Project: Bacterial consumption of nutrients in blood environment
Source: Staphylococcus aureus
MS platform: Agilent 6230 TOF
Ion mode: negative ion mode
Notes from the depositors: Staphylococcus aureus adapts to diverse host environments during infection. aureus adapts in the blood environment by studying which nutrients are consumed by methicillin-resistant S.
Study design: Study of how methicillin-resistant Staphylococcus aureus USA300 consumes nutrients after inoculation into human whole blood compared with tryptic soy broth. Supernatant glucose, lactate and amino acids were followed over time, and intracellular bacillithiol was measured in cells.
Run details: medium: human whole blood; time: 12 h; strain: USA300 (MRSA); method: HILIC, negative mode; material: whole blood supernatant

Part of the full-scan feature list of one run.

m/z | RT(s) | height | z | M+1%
175.968 | 905 | 7.2e3 | - | -
514.862 | 905 | 6.3e3 | - | -
308.927 | 905 | 6.3e3 | - | -
434.870 | 905 | 5.9e3 | - | -
300.914 | 906 | 1.2e4 | - | -
446.888 | 906 | 6.5e3 | - | -
269.130 | 907 | 8.0e3 | - | -
550.849 | 907 | 6.2e3 | - | -
476.855 | 907 | 6.2e3 | - | -
294.886 | 908 | 7.1e3 | - | -
334.920 | 909 | 1.0e4 | - | -
472.845 | 910 | 6.0e3 | - | -
394.897 | 911 | 6.9e3 | - | -
135.969 | 911 | 6.8e3 | - | -
362.912 | 912 | 8.3e3 | - | -
192.969 | 913 | 1.8e4 | - | -
91.579 | 914 | 9.0e3 | - | -
262.923 | 915 | 7.2e3 | - | -
266.936 | 915 | 6.3e3 | - | -
612.817 | 916 | 6.1e3 | - | -
194.956 | 917 | 1.8e4 | - | -
290.939 | 917 | 1.2e4 | - | -
374.903 | 917 | 6.2e3 | - | -
235.033 | 918 | 7.4e3 | - | -
294.890 | 918 | 6.7e3 | - | -
111.003 | 918 | 6.5e3 | - | -
137.006 | 921 | 1.1e4 | - | -
959.992 | 921 | 6.7e3 | - | -
248.039 | 921 | 6.1e3 | - | -
284.933 | 924 | 6.4e3 | - | -
91.639 | 925 | 6.7e3 | - | -
90.139 | 926 | 1.5e4 | - | -
308.926 | 926 | 6.7e3 | - | -
186.970 | 927 | 6.7e3 | - | -
656.870 | 928 | 6.6e3 | - | -
281.005 | 930 | 8.7e3 | - | -
308.922 | 930 | 7.3e3 | - | -
1038.006 | 931 | 8.6e3 | - | -
1021.625 | 932 | 1.2e4 | - | -
274.950 | 932 | 1.1e4 | - | -
136.863 | 932 | 7.6e3 | - | -
514.863 | 932 | 6.6e3 | - | -
508.862 | 933 | 7.8e3 | - | -
340.923 | 933 | 7.6e3 | - | -
266.936 | 933 | 6.4e3 | - | -
528.844 | 933 | 6.2e3 | - | -
462.863 | 933 | 6.2e3 | - | -
193.941 | 933 | 6.2e3 | - | -
294.947 | 935 | 8.5e3 | - | -
316.932 | 936 | 1.1e4 | - | -
460.871 | 936 | 8.2e3 | - | -
502.851 | 936 | 7.3e3 | - | -
560.822 | 936 | 6.1e3 | - | -
302.911 | 937 | 1.0e4 | - | -
482.866 | 937 | 8.1e3 | - | -
400.902 | 937 | 7.7e3 | - | -
398.898 | 937 | 7.4e3 | - | -
240.939 | 937 | 7.1e3 | - | -
243.947 | 937 | 5.9e3 | - | -
262.930 | 938 | 6.2e3 | - | -
278.919 | 938 | 6.1e3 | - | -
570.829 | 938 | 6.0e3 | - | -
159.979 | 939 | 1.3e4 | - | -
414.883 | 939 | 1.2e4 | - | -
231.956 | 939 | 9.3e3 | - | -
308.925 | 939 | 9.2e3 | - | -
434.870 | 939 | 8.6e3 | - | -
550.844 | 939 | 6.9e3 | - | -
500.847 | 939 | 6.2e3 | - | -
334.922 | 940 | 1.6e4 | - | -
356.915 | 940 | 1.3e4 | 1 | 22
234.915 | 940 | 7.7e3 | - | -
340.918 | 940 | 7.7e3 | - | -
418.884 | 940 | 6.2e3 | - | -
484.864 | 940 | 6.1e3 | - | -
1023.578 | 940 | 6.1e3 | - | -
290.939 | 941 | 1.2e4 | - | -
544.835 | 941 | 7.5e3 | - | -
476.856 | 942 | 9.4e3 | - | -
284.932 | 942 | 7.9e3 | - | -
324.918 | 942 | 7.3e3 | - | -
190.932 | 942 | 7.2e3 | - | -
222.951 | 942 | 7.1e3 | - | -
466.869 | 942 | 7.1e3 | - | -
175.963 | 943 | 1.0e4 | - | -
466.873 | 943 | 6.8e3 | - | -
528.849 | 943 | 6.5e3 | - | -
416.900 | 945 | 7.5e3 | - | -
98.966 | 948 | 9.1e3 | - | -
205.960 | 948 | 9.0e3 | - | -
362.933 | 948 | 7.3e3 | - | -
318.920 | 949 | 6.7e3 | - | -
524.833 | 949 | 6.4e3 | - | -
456.857 | 950 | 6.6e3 | - | -
312.909 | 950 | 6.1e3 | - | -
436.876 | 950 | 6.0e3 | - | -
492.843 | 951 | 5.9e3 | - | -
374.909 | 952 | 1.0e4 | - | -
190.930 | 952 | 7.1e3 | - | -
504.869 | 952 | 6.9e3 | - | -
